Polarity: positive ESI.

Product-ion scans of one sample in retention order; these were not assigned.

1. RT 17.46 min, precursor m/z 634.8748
200.9530=6 / 216.9214=6 / 225.0522=36 / 226.9498=100 / 293.0378=5 / 361.0266=20 / 362.9255=70 / 362.9626=9 / 413.2820=5 / 430.9131=66 / 430.9539=6 / 431.9069=6 / 497.0031=13 / 498.8982=6

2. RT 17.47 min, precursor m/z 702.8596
225.0502=18 / 226.9516=100 / 227.9585=8 / 242.9252=6 / 242.9420=7 / 294.9373=21 / 361.0263=13 / 362.9288=30 / 430.9110=85 / 431.9085=6 / 498.8952=24 / 498.9060=22 / 566.8885=17 / 566.9468=7

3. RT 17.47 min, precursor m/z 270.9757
195.1309=27 / 200.9472=23 / 202.0053=18 / 204.0666=23 / 219.2099=23 / 225.0495=100 / 226.0643=21 / 226.0781=18 / 226.0965=17 / 241.0988=18 / 243.1521=19 / 251.1610=17 / 256.2693=18 / 269.2711=21

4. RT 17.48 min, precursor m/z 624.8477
200.9503=7 / 200.9655=7 / 216.9229=14 / 225.0520=35 / 226.9501=100 / 227.9583=7 / 247.0331=9 / 352.9431=6 / 361.0316=11 / 362.9316=11 / 420.8878=9 / 424.9070=6 / 430.9049=9 / 430.9188=7

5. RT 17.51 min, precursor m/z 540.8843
200.9518=100 / 225.0495=15 / 225.0533=24 / 225.0581=13 / 226.9486=54 / 265.0423=14 / 267.1002=15 / 327.2075=14 / 335.0283=10 / 336.9261=100 / 336.9504=16 / 337.0284=11 / 361.0242=26 / 404.9142=22

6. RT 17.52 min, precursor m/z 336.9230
196.8711=13 / 200.9514=18 / 214.9292=11 / 219.2099=12 / 225.0544=100 / 226.8844=13 / 236.8770=11 / 237.2235=11 / 245.1182=74 / 246.1283=18 / 253.2176=12 / 301.2193=12 / 322.9038=13 / 335.2435=21

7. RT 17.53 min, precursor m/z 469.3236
200.9539=45 / 203.1776=5 / 216.9233=8 / 226.9551=16 / 245.1165=100 / 245.1484=5 / 246.1225=30 / 247.1169=14 / 268.9753=6 / 283.1749=30 / 319.0450=5 / 336.8997=5 / 362.2395=5 / 363.0497=7

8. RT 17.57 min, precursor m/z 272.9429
194.9513=12 / 205.1724=15 / 214.0101=16 / 214.1601=13 / 221.1451=15 / 225.0534=100 / 226.1333=12 / 237.1622=12 / 240.1514=14 / 255.2361=12 / 256.1982=15 / 258.1621=15 / 271.2214=13 / 271.2945=12

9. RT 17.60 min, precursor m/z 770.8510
200.9483=7 / 200.9605=9 / 225.0525=13 / 226.9517=100 / 226.9759=11 / 247.0366=5 / 361.0249=11 / 362.9178=12 / 362.9338=11 / 430.9134=23 / 431.9164=6 / 498.8947=22 / 566.8813=9 / 566.8990=8

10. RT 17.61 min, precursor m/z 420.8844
198.9563=20 / 216.9210=100 / 216.9544=16 / 216.9704=16 / 218.9131=13 / 218.9254=16 / 225.0550=40 / 226.9539=99 / 252.8846=10 / 296.9069=10 / 305.9290=12 / 340.3279=12 / 346.9995=12 / 350.8985=13

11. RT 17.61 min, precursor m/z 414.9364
208.9656=14 / 210.9767=42 / 212.9030=14 / 218.9225=27 / 218.9505=22 / 221.7807=15 / 225.0513=38 / 226.0919=13 / 226.9560=100 / 232.9308=13 / 288.9205=34 / 345.0622=33 / 345.0812=46 / 413.2669=61

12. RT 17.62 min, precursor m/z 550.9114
225.0492=57 / 226.9523=100 / 267.1003=13 / 294.9375=21 / 306.1393=33 / 306.1530=21 / 327.0159=13 / 346.9471=13 / 346.9653=13 / 361.0233=20 / 362.9207=33 / 486.9654=15 / 522.0588=33 / 523.0623=18

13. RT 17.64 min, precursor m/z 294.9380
203.0612=18 / 203.0661=28 / 203.0692=17 / 203.1121=13 / 204.0732=12 / 204.1147=11 / 222.1274=10 / 225.0452=49 / 225.0546=61 / 226.9464=100 / 226.9522=86 / 256.9264=12 / 264.1213=12 / 277.1476=12

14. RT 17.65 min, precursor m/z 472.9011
200.9527=100 / 200.9725=13 / 225.0540=20 / 226.0436=6 / 226.9485=21 / 226.9587=13 / 268.9398=7 / 268.9622=8 / 284.9103=7 / 284.9549=8 / 294.9148=17 / 336.9288=19 / 379.0229=8 / 470.3623=7

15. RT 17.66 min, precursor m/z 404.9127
195.1246=22 / 200.9522=100 / 216.8997=12 / 225.1905=12 / 253.0877=11 / 267.0903=15 / 270.9719=15 / 286.9215=12 / 311.0352=15 / 312.0409=18 / 334.9721=11 / 336.0292=14 / 379.0233=14 / 403.3402=11

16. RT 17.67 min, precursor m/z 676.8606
200.9519=56 / 225.0526=20 / 226.9509=100 / 242.9271=8 / 311.0384=10 / 333.0323=12 / 336.9312=17 / 362.9306=11 / 404.8997=12 / 404.9256=10 / 472.9061=15 / 540.8875=14 / 594.0276=9 / 608.8750=11

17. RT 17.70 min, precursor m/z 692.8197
198.9568=7 / 200.9559=11 / 216.9227=9 / 225.0530=26 / 226.9503=100 / 265.0501=8 / 315.0305=8 / 352.8921=12 / 361.0274=17 / 362.9310=17 / 420.8850=17 / 422.8825=7 / 430.9175=17 / 550.9171=8

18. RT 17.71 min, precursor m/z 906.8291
225.0540=10 / 226.9512=100 / 226.9687=18 / 242.9239=8 / 294.9485=6 / 361.0287=14 / 362.9261=30 / 362.9558=7 / 430.9153=12 / 554.8818=6 / 566.8826=8 / 634.8813=8 / 706.8428=5 / 770.8450=12

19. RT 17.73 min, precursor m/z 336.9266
203.8895=23 / 209.0741=20 / 209.1471=21 / 217.9199=20 / 219.1101=19 / 225.0527=99 / 245.1172=100 / 245.1422=19 / 246.8901=24 / 249.0790=25 / 267.1001=35 / 277.1145=21 / 305.1749=19 / 309.1267=24

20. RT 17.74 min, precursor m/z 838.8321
225.0515=7 / 226.9506=100 / 226.9777=11 / 227.0030=5 / 233.2206=5 / 288.9237=5 / 294.9374=11 / 362.9254=16 / 430.9155=16 / 498.9116=11 / 518.9200=5 / 566.8846=32 / 634.8752=11 / 702.8591=24

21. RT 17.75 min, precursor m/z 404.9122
199.1674=13 / 200.9507=100 / 216.9203=27 / 221.0768=12 / 222.8741=12 / 225.1629=12 / 246.8733=13 / 267.1017=20 / 278.8194=15 / 292.9583=12 / 334.8517=13 / 365.2495=12 / 379.0285=17 / 402.2465=12

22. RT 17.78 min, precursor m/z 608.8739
200.9523=47 / 225.0518=71 / 226.9510=97 / 242.9192=13 / 267.0984=10 / 311.0363=21 / 336.9243=100 / 336.9540=14 / 336.9735=13 / 337.9283=12 / 404.9113=57 / 406.9500=10 / 472.8974=30 / 497.0157=10

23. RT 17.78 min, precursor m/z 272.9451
200.8821=20 / 200.9320=26 / 201.0557=21 / 207.2101=22 / 211.1443=23 / 214.0862=25 / 214.1265=23 / 219.1396=21 / 225.0485=100 / 226.0620=21 / 229.1010=21 / 255.1701=30 / 271.1074=43 / 271.2031=40

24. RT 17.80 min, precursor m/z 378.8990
195.1190=31 / 202.8896=30 / 208.8749=61 / 218.8678=38 / 240.8982=70 / 242.9250=66 / 242.9288=56 / 250.0850=54 / 251.0518=35 / 252.9727=35 / 253.8776=42 / 304.9209=32 / 337.9771=100 / 350.1147=31

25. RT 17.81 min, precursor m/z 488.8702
200.9525=14 / 216.9243=59 / 218.9163=15 / 225.0522=45 / 226.9510=100 / 243.9426=11 / 284.9543=16 / 286.9462=12 / 322.8281=12 / 352.8979=16 / 361.0309=10 / 374.9233=9 / 464.2113=10 / 471.7916=10

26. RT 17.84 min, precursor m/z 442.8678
219.1702=22 / 225.0536=18 / 226.9507=100 / 259.1617=16 / 260.8846=15 / 306.8995=37 / 311.1756=14 / 314.9350=13 / 322.9698=14 / 366.9366=22 / 373.1499=15 / 376.0683=14 / 389.3105=16 / 441.3028=20

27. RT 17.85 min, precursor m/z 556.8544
200.9514=31 / 216.9226=33 / 225.0504=37 / 226.9507=100 / 226.9686=17 / 226.9771=10 / 270.9768=14 / 284.9538=15 / 336.9315=13 / 352.9016=23 / 361.0290=27 / 362.9286=24 / 371.2266=30 / 424.8828=10

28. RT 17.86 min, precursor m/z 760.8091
198.9576=9 / 200.9523=14 / 216.9236=16 / 225.0556=16 / 226.9510=100 / 227.9574=12 / 242.9271=7 / 288.9213=9 / 361.0343=8 / 362.9284=25 / 420.8907=9 / 430.9179=12 / 488.8725=13 / 498.9017=12

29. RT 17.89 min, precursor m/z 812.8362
200.9566=12 / 200.9785=4 / 225.0542=8 / 226.9518=100 / 227.9648=6 / 242.9194=4 / 242.9358=5 / 294.9207=5 / 294.9401=8 / 362.9259=13 / 430.9160=13 / 472.8905=5 / 608.8779=4 / 676.8401=5

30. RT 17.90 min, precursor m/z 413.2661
199.1674=13 / 210.9787=16 / 225.0531=40 / 226.9521=100 / 227.0835=14 / 239.1489=13 / 247.2101=14 / 260.9255=21 / 301.1434=16 / 345.0809=41 / 346.8889=13 / 373.7386=15 / 385.9816=18 / 387.9861=44

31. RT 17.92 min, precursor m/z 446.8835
200.9484=19 / 204.1825=12 / 208.9617=22 / 215.8939=16 / 225.0504=24 / 225.0619=12 / 226.9506=100 / 226.9699=19 / 240.8873=12 / 242.9263=91 / 294.9293=13 / 342.8912=14 / 413.3724=18 / 445.2692=16

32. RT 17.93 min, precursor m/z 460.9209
198.9539=44 / 216.9190=31 / 225.0515=100 / 226.0574=18 / 226.9431=28 / 226.9550=94 / 240.1086=14 / 256.9605=34 / 266.9400=15 / 272.9418=31 / 345.0745=23 / 363.3095=21 / 418.8084=18 / 444.9745=19

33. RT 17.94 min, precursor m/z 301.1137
195.1223=9 / 198.0499=8 / 198.9924=8 / 203.8829=9 / 207.1991=10 / 241.8630=12 / 245.1167=100 / 247.1451=11 / 261.0355=12 / 263.1246=9 / 276.1622=9 / 281.2016=10 / 284.2053=10 / 284.2866=10

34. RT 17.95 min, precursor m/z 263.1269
201.0253=24 / 203.0727=100 / 203.0888=20 / 204.0710=13 / 207.1726=13 / 213.0214=11 / 216.0415=11 / 217.0981=11 / 217.1883=11 / 221.0860=15 / 231.0398=11 / 243.0566=10 / 246.2171=12 / 247.2438=11

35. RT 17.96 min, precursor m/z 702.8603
198.9530=4 / 200.9559=5 / 225.0514=9 / 226.9521=100 / 361.0289=6 / 362.9268=17 / 362.9563=4 / 430.9136=56 / 498.9008=16 / 566.8762=5 / 566.8922=7 / 634.8724=6

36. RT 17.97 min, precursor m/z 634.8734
200.9500=6 / 225.0522=25 / 226.0563=4 / 226.9515=100 / 227.0464=6 / 294.9171=6 / 294.9431=5 / 311.0286=4 / 361.0257=19 / 362.9305=55 / 398.8323=6 / 430.9128=71 / 498.8971=9 / 518.9919=4

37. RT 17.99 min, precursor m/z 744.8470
200.9538=60 / 225.0532=22 / 226.9522=100 / 226.9729=17 / 242.9269=17 / 267.9255=13 / 362.9285=39 / 379.0170=15 / 430.9171=21 / 472.8969=48 / 472.9042=48 / 540.8835=21 / 540.9064=13 / 608.8714=14

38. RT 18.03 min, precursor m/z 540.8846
200.9523=100 / 225.0538=24 / 226.9519=68 / 267.0997=20 / 268.9406=11 / 284.9624=11 / 311.0388=10 / 327.1963=33 / 336.9257=85 / 336.9630=14 / 361.9757=10 / 403.0712=14 / 404.9054=14 / 407.0151=10

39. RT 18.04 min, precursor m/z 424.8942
203.0707=18 / 220.9328=9 / 225.0583=5 / 226.9544=6 / 239.1479=8 / 245.1176=100 / 246.1212=16 / 246.1354=4 / 263.1317=6 / 288.9180=12

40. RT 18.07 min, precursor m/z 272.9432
197.1912=19 / 203.0532=17 / 206.1120=17 / 212.1531=21 / 219.0558=21 / 225.0477=100 / 225.0665=18 / 225.1491=22 / 227.0597=22 / 229.1033=20 / 231.8806=18 / 237.1127=19 / 254.2100=21 / 258.0981=20

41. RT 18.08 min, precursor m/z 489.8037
214.8821=10 / 216.9245=28 / 218.9213=30 / 220.9360=13 / 225.0497=11 / 226.9502=100 / 284.9283=13 / 284.9875=35 / 288.9181=15 / 345.0631=11 / 352.8914=32 / 354.8943=21 / 422.9886=13 / 489.7991=12

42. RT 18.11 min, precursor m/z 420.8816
216.9236=95 / 216.9492=22 / 225.0555=34 / 226.9495=100 / 233.9037=17 / 239.1384=28 / 244.9145=20 / 245.1158=28 / 281.8155=19 / 284.9751=25 / 296.9702=20 / 327.0210=24 / 377.0099=18 / 419.3426=18

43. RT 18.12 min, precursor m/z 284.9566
194.9427=42 / 198.9449=44 / 206.1317=54 / 213.0460=42 / 219.1192=56 / 223.1667=47 / 227.1796=51 / 233.2205=51 / 237.1504=42 / 240.2249=44 / 240.8778=53 / 245.1148=100 / 251.1367=49 / 251.2289=46

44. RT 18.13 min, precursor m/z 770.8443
198.9545=8 / 200.9673=6 / 225.0473=17 / 225.0560=15 / 226.9507=100 / 227.9579=11 / 242.9291=7 / 270.9762=6 / 322.8895=6 / 362.9169=7 / 362.9332=10 / 430.9137=24 / 498.9019=22 / 634.8730=10

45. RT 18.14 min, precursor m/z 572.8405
198.9583=30 / 225.0527=25 / 226.9485=98 / 232.9095=100 / 284.9545=22 / 300.9003=40 / 322.8874=23 / 336.8073=31 / 368.8824=80 / 371.2206=31 / 381.7954=41 / 426.8047=23 / 436.8659=50 / 489.8009=25

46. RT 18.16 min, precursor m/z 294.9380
199.0226=17 / 203.0728=14 / 203.0837=13 / 207.1726=18 / 211.9325=13 / 219.0580=13 / 224.1282=14 / 225.0544=40 / 226.9525=100 / 233.0873=14 / 237.1245=14 / 266.1478=11 / 291.0957=11 / 293.0971=17

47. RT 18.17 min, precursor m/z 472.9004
200.9544=100 / 225.0560=9 / 226.9466=20 / 236.8794=9 / 242.9230=9 / 285.8544=9 / 286.8644=10 / 289.9106=9 / 294.9131=25 / 336.8585=12 / 336.9318=10 / 336.9446=8 / 444.7870=9 / 470.3269=10

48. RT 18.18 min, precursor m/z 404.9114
195.1309=13 / 200.9492=100 / 220.9335=21 / 226.9502=20 / 244.9018=22 / 267.9258=22 / 268.1068=15 / 269.9535=18 / 346.9161=17 / 353.9272=17 / 379.0099=23 / 379.0233=19 / 403.1804=13 / 403.3668=16

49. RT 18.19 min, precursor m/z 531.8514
200.9471=20 / 208.9292=17 / 226.9486=100 / 256.9550=26 / 318.7913=29 / 329.2138=23 / 336.7953=24 / 336.8058=26 / 361.0190=29 / 361.0272=25 / 381.7956=22 / 442.8142=16 / 456.9124=16 / 489.6587=16

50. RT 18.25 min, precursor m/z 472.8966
196.8968=13 / 200.9511=100 / 225.0526=31 / 225.0626=31 / 226.9498=34 / 267.1001=13 / 294.9162=20 / 294.9753=17 / 336.7980=12 / 336.9277=21 / 374.8367=11 / 379.0221=12 / 396.9251=12 / 430.7404=11

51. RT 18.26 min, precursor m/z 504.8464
216.9289=26 / 226.9509=100 / 232.9083=41 / 288.9163=25 / 300.8943=97 / 300.9223=28 / 330.8187=25 / 368.8754=31 / 368.8936=28 / 369.0147=25 / 376.8978=28 / 389.8671=26 / 471.7983=54 / 489.8060=56

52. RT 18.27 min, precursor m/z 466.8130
200.9526=29 / 216.9205=62 / 226.9512=52 / 239.1462=25 / 245.1168=100 / 246.1161=51 / 272.8983=50 / 272.9298=23 / 272.9421=25 / 283.1695=77 / 330.9749=26 / 331.9163=24 / 340.9494=26 / 378.9131=28

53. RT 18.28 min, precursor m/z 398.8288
198.9576=43 / 204.9138=33 / 226.9497=52 / 245.1167=75 / 262.9266=100 / 265.9455=30 / 281.1246=27 / 287.9492=29 / 296.3163=26 / 308.1424=29 / 329.2332=38 / 329.8284=26 / 343.1322=26 / 350.8942=32

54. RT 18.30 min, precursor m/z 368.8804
219.1713=8 / 232.9085=100 / 232.9288=11 / 244.9472=16 / 245.1173=37 / 245.1380=10 / 250.9134=12 / 254.8953=15 / 273.9180=8 / 300.8914=11 / 311.8754=8 / 319.0231=11 / 321.9554=8 / 367.1095=11

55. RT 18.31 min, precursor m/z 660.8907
198.9514=14 / 200.9523=20 / 226.9509=100 / 226.9732=19 / 267.1036=13 / 267.9278=32 / 281.9089=28 / 285.0007=13 / 398.8862=17 / 475.2960=13 / 487.8972=17 / 523.8398=12 / 592.8925=14 / 608.9050=18

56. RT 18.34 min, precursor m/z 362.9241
207.9004=10 / 218.8667=14 / 224.9425=9 / 225.0550=10 / 226.0572=29 / 226.8968=22 / 226.9512=100 / 238.8951=16 / 254.9813=11 / 263.8601=9 / 290.9103=10 / 294.8769=21 / 308.2311=10 / 316.8718=12

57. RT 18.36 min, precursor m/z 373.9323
195.1009=18 / 195.1287=22 / 238.1746=20 / 260.8846=19 / 263.1246=20 / 287.0045=19 / 296.2294=18 / 306.8490=100 / 322.2494=22 / 325.9118=19 / 327.2258=22 / 341.1133=19 / 344.8499=19 / 356.1209=18

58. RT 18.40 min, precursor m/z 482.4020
199.1263=18 / 226.9518=66 / 232.9051=26 / 273.9123=17 / 278.9054=23 / 283.1754=100 / 306.8541=19 / 342.9897=28 / 345.0517=16 / 346.8819=19 / 387.9930=27 / 427.0597=18 / 433.8156=17 / 465.1975=20

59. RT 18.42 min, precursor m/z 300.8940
196.9162=25 / 197.1203=28 / 204.9234=37 / 209.1493=24 / 218.9878=25 / 223.2398=25 / 229.1126=26 / 236.2319=26 / 242.8633=29 / 245.1214=100 / 247.1957=27 / 248.8060=24 / 250.0027=23 / 298.2034=24

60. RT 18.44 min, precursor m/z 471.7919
200.9505=61 / 204.9291=13 / 218.8675=21 / 226.9010=14 / 226.9511=100 / 294.9216=19 / 307.9006=14 / 308.8845=12 / 336.9286=12 / 352.9101=13 / 396.9251=13 / 405.8189=13 / 413.2662=18 / 469.3345=22
